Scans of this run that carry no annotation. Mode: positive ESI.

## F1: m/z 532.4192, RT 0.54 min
50-100% at m/z 157.1696 / 532.4177.
10-50% at m/z 140.1447.
0-10% at m/z 58.0655 / 118.1178 / 157.1297 / 398.2448 / 414.2029 / 515.3594.

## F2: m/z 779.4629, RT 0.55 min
50-100% at m/z 376.2597 / 393.2843.
10-50% at m/z 393.1856.
0-10% at m/z 302.1868 / 375.0568.

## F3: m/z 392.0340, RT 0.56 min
50-100% at m/z 376.2589.
10-50% at m/z 79.0529 / 85.0315 / 149.0237 / 150.0278 / 271.9449 / 375.2431 / 376.2852.
0-10% at m/z 95.0835 / 133.1059 / 147.1134 / 187.1531 / 374.2357.

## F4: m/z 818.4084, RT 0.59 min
50-100% at m/z 415.2108.
10-50% at m/z 119.0860 / 387.1812 / 404.2095 / 432.2384.
0-10% at m/z 135.0816 / 201.1139 / 281.1422 / 729.3561 / 801.4091 / 801.4337.

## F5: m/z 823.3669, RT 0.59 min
50-100% at m/z 437.1945.
10-50% at m/z 409.1622 / 823.3636.

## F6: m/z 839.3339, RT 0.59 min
50-100% at m/z 463.3649 / 464.3676.
10-50% at m/z 453.1672.
0-10% at m/z 88.1128 / 425.1378 / 839.3387.

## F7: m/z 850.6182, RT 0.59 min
50-100% at m/z 475.3649.
10-50% at m/z 376.2602 / 850.6160.
0-10% at m/z 790.4617.

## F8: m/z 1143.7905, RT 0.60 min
50-100% at m/z 376.2596 / 393.2857 / 768.5369.
10-50% at m/z 751.5089 / 1143.7854.

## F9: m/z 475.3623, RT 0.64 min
50-100% at m/z 376.2603 / 475.3657.
0-10% at m/z 100.1123 / 293.1847 / 302.1884 / 415.2083 / 416.2158.

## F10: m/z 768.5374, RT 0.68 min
50-100% at m/z 376.2594 / 393.2856.
10-50% at m/z 768.5359.
0-10% at m/z 751.5112.

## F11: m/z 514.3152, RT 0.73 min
50-100% at m/z 514.3141.
10-50% at m/z 100.1138 / 415.2105.
0-10% at m/z 83.0870 / 119.0859 / 135.0802 / 281.1372 / 295.1212 / 512.6880.

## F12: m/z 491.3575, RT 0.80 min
50-100% at m/z 392.2535 / 491.3593.
10-50% at m/z 308.1965 / 374.2437.
0-10% at m/z 59.0656 / 100.1133 / 207.1165 / 224.1378 / 351.1296 / 377.3222 / 392.2961 / 431.2070.

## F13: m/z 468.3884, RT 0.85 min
50-100% at m/z 468.3907.
10-50% at m/z 184.0740 / 283.1764 / 409.1849 / 451.3593.
0-10% at m/z 89.0628 / 98.9751 / 102.1290 / 124.9975 / 133.0849 / 177.1108 / 195.1224 / 200.0594 / 265.1537 / 283.1969 / 381.2207.

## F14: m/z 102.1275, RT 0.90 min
50-100% at m/z 102.1301.
10-50% at m/z 60.0481 / 60.0844.
0-10% at m/z 58.0693 / 74.1001.

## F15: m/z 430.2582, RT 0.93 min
50-100% at m/z 88.1125 / 430.2572.
0-10% at m/z 100.1105 / 102.1267.

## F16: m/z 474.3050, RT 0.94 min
50-100% at m/z 474.2994.
10-50% at m/z 88.1139 / 377.3295 / 457.2708 / 457.2932.
0-10% at m/z 55.0581 / 59.0616 / 111.0467 / 161.1300 / 211.1348 / 229.1437 / 339.1787 / 357.1968 / 394.3510 / 439.2633.

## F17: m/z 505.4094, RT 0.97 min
50-100% at m/z 505.4033.
10-50% at m/z 88.1138 / 408.3343.
0-10% at m/z 365.1522.

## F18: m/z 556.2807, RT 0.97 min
50-100% at m/z 511.2246 / 556.2809.
10-50% at m/z 371.2241 / 380.1459 / 393.1487.
0-10% at m/z 89.0602 / 119.0842 / 133.0894 / 175.0186 / 230.2445 / 257.1348 / 336.1582 / 380.1672 / 398.1609 / 433.1650 / 433.1877 / 457.2671 / 496.1941 / 522.2668 / 539.4217.

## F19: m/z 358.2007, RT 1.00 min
50-100% at m/z 256.9621 / 341.0947.
10-50% at m/z 229.0444 / 358.2002.
0-10% at m/z 85.0305 / 88.1170 / 91.0557 / 98.9749 / 149.0224 / 152.0618 / 196.9154 / 241.1080 / 313.1463.

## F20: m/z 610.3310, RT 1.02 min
50-100% at m/z 610.3287.
10-50% at m/z 511.2236.
0-10% at m/z 100.1119 / 215.0508 / 221.0756 / 267.0000 / 355.0532 / 355.0771 / 393.1402 / 393.1575 / 400.9704 / 433.1801.

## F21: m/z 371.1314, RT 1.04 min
50-100% at m/z 59.0648 / 268.2676 / 312.2200.
10-50% at m/z 284.1627 / 330.2254.
0-10% at m/z 85.0305 / 292.8722.

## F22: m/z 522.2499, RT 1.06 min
50-100% at m/z 505.2145.
10-50% at m/z 105.0751 / 265.1048 / 435.2633 / 505.2435 / 522.2424.
0-10% at m/z 244.2607.

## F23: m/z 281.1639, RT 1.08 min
50-100% at m/z 149.0234 / 150.0270 / 151.0283.
10-50% at m/z 123.0307 / 207.0889 / 281.1597.
0-10% at m/z 57.0737 / 67.0565 / 98.9767 / 100.9698 / 121.0258 / 122.0286 / 127.0827 / 160.9917 / 198.1662 / 205.0806 / 205.0893 / 206.0921 / 225.1086 / 239.1574 / 239.1857.

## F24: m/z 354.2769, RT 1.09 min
50-100% at m/z 88.1133 / 354.2754.
0-10% at m/z 59.0673 / 203.1253 / 253.1522 / 337.2847.

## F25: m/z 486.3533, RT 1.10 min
50-100% at m/z 88.1128 / 100.1124.
10-50% at m/z 426.1546.
0-10% at m/z 260.0114.

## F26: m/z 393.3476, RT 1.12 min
50-100% at m/z 376.2594.
10-50% at m/z 393.3476.
0-10% at m/z 292.2038 / 293.1879 / 302.1927 / 320.2599.

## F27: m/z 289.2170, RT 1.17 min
50-100% at m/z 289.2195.
10-50% at m/z 121.1011 / 215.1443 / 271.1966 / 271.2045 / 272.2277.
0-10% at m/z 81.0680 / 149.1000 / 159.1209 / 243.1999.

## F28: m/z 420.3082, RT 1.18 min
50-100% at m/z 361.2349 / 420.3040.
10-50% at m/z 313.0066.
0-10% at m/z 100.1155 / 268.9827 / 294.9922 / 312.9888 / 325.0319 / 325.0457 / 343.0449 / 355.0863 / 403.2245.

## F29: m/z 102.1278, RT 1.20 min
50-100% at m/z 60.0480 / 102.1296.
10-50% at m/z 60.0840.
0-10% at m/z 58.0686.

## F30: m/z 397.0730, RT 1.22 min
50-100% at m/z 256.9761 / 379.2918.
10-50% at m/z 379.3111.

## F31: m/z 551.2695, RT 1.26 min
50-100% at m/z 534.2424 / 534.2651 / 551.2612.
10-50% at m/z 59.0640 / 119.0887 / 120.0869 / 368.2945 / 430.1779 / 489.2242 / 491.2367.
0-10% at m/z 120.0935 / 413.3107 / 430.1604.

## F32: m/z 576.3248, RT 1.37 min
50-100% at m/z 455.1871 / 576.3320.
10-50% at m/z 88.1132 / 479.1927 / 479.3912 / 496.4183 / 516.2371 / 533.2297.
0-10% at m/z 89.0607 / 133.0868 / 136.9332 / 164.0049 / 177.1119 / 192.9584 / 283.1750 / 319.1906 / 329.3055 / 413.1306 / 413.2669 / 435.2468 / 457.2105 / 459.2711 / 472.1120 / 473.1730 / 487.2169 / 496.4724 / 515.1331 / 517.2868 / 518.3114 / 531.1818 / 531.2211 / 540.2408 / 559.2770 / 559.3789 / 559.4108.

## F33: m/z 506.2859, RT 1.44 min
50-100% at m/z 365.2676 / 489.2265 / 506.2805.
10-50% at m/z 105.0718 / 369.1729.
0-10% at m/z 88.1155 / 119.0459 / 249.1112 / 383.1404 / 453.2189.

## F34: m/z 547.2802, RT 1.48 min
50-100% at m/z 530.3691 / 547.2841.
10-50% at m/z 59.0638 / 184.0736 / 292.2313 / 530.3912.
0-10% at m/z 89.0582 / 133.0841 / 165.0901 / 184.0890 / 212.1367 / 247.1972 / 335.2769 / 404.2226 / 442.2481 / 488.2544 / 529.3505 / 529.3668.

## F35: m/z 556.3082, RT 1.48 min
50-100% at m/z 415.2813 / 556.3013.
10-50% at m/z 371.2247 / 498.3308.
0-10% at m/z 89.0602 / 93.0764 / 133.0839 / 216.0662 / 495.1743 / 498.3443.

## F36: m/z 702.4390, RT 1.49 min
50-100% at m/z 702.4441.
10-50% at m/z 539.2029 / 642.2836 / 642.3050 / 685.3948 / 685.4145.
0-10% at m/z 133.0833 / 211.1224 / 229.1532 / 419.2454 / 439.2900 / 457.2874 / 585.3472 / 628.8083 / 685.4491.

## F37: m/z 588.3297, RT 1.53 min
50-100% at m/z 588.3280.
10-50% at m/z 100.1101 / 489.2267 / 492.2321.
0-10% at m/z 105.0710 / 249.1220 / 407.9838 / 489.2509 / 503.3386 / 526.2128 / 528.1536 / 528.2286.

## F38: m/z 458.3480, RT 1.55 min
50-100% at m/z 400.3418 / 441.3203 / 458.3484.
10-50% at m/z 121.0674 / 315.1743.
0-10% at m/z 85.0310 / 88.1141 / 133.0881 / 165.0916 / 177.1228 / 209.1181 / 221.1374 / 247.2001 / 291.2346 / 296.2886 / 315.1893 / 341.2701 / 361.3148 / 373.2115 / 415.2206.

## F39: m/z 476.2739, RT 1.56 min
50-100% at m/z 476.2693.
10-50% at m/z 433.2366.
0-10% at m/z 57.0734 / 313.2853 / 415.2063 / 433.2615 / 441.3275 / 458.2980 / 474.7627.

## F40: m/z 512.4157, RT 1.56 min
50-100% at m/z 512.4116.
10-50% at m/z 327.1988 / 452.1728.
0-10% at m/z 89.0604 / 133.0842 / 177.1153 / 495.3773 / 495.3943 / 495.4135 / 510.7191.

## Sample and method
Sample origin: Mus musculus
Genotype: db/m
Material: sciatic nerve
Enos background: +/+
Health: control
Title: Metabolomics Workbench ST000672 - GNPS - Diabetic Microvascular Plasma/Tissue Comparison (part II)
